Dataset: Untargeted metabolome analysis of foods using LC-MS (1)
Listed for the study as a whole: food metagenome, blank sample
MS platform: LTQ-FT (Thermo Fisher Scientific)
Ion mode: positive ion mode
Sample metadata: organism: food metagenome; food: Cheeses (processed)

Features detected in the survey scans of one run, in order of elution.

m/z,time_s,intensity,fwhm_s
519.210,3097,3.5e5,29
552.435,3097,3.4e5,9
959.672,3097,3.2e5,27
210.518,3097,3.1e5,14
1052.658,3097,3.0e5,12
677.019,3097,3.0e5,29
560.319,3097,2.9e5,29
394.599,3097,2.8e5,13
561.193,3097,2.7e5,30
1051.544,3097,2.5e5,12
424.953,3097,2.5e5,14
673.218,3097,2.4e5,29
1381.033,3097,2.4e5,16
675.747,3097,2.3e5,31
1053.636,3097,2.3e5,14
613.814,3099,4.6e5,16
843.093,3099,4.6e5,25
964.821,3099,4.1e5,29
962.240,3099,3.8e5,29
614.738,3099,3.8e5,30
967.416,3099,3.7e5,29
690.527,3099,3.3e5,12
612.644,3099,3.3e5,29
562.070,3099,3.2e5,31
516.971,3099,3.0e5,30
1124.107,3099,2.9e5,24
1122.353,3099,2.3e5,25
788.402,3099,2.2e5,14
767.951,3100,3.7e5,16
1121.335,3102,4.9e5,19
613.830,3102,2.7e5,13
789.199,3102,2.3e5,13
613.821,3104,3.6e5,26
752.108,3106,7.3e5,16
1336.259,3106,4.5e5,21
791.449,3106,4.3e5,19
690.528,3106,3.5e5,14
613.804,3106,3.2e5,7
789.171,3106,2.6e5,36
552.425,3106,2.3e5,9
903.469,3108,4.2e5,12
903.804,3110,3.4e5,12
1165.639,3110,2.3e5,17
1336.760,3111,5.4e5,23
801.460,3111,4.0e5,15
891.173,3111,3.6e5,17
1327.647,3111,2.4e5,19
1165.972,3111,2.4e5,17
885.418,3111,2.3e5,17
885.454,3113,4.5e5,15
1193.608,3113,3.0e5,13
1193.859,3114,4.9e5,13
953.481,3119,1.1e6,14
961.023,3121,5.5e5,19
1167.158,3121,5.0e5,22
960.773,3121,3.8e5,24
1101.916,3123,4.0e5,13
1158.571,3123,3.4e5,20
961.525,3123,2.5e5,19
1003.542,3123,2.4e5,17
1003.793,3123,2.3e5,19
920.502,3125,4.5e5,15
1280.361,3125,3.6e5,21
1248.840,3125,2.6e5,15
1248.588,3127,2.6e5,10
898.995,3129,4.3e5,16
1171.113,3131,6.3e5,16
1170.862,3131,5.1e5,18
1198.326,3133,9.7e5,16
899.496,3133,9.6e5,16
899.245,3133,8.7e5,18
1171.614,3133,4.2e5,12
899.998,3135,4.1e5,18
656.341,3135,3.1e5,16
1128.110,3135,2.6e5,14
655.346,3135,2.5e5,14
1149.354,3135,2.3e5,18
908.520,3137,7.2e5,14
1128.360,3137,4.1e5,16
1174.387,3137,3.4e5,10
1362.280,3137,2.5e5,16
1174.886,3139,1.2e6,15
1174.635,3139,7.9e5,15
1175.387,3139,7.6e5,14
1128.861,3139,2.6e5,17
970.012,3141,6.6e5,14
932.530,3141,4.2e5,14
866.508,3145,4.4e5,15
1011.052,3147,4.8e5,11
1243.885,3147,3.7e5,15
1243.634,3147,3.2e5,11
879.510,3149,6.6e5,18
1010.801,3149,3.5e5,13
859.506,3150,4.7e5,15
690.507,3152,2.5e5,13
613.786,3152,2.3e5,11
690.494,3154,2.7e5,18
850.955,3154,2.5e5,13
1118.110,3156,4.5e5,23
1115.608,3156,4.4e5,19
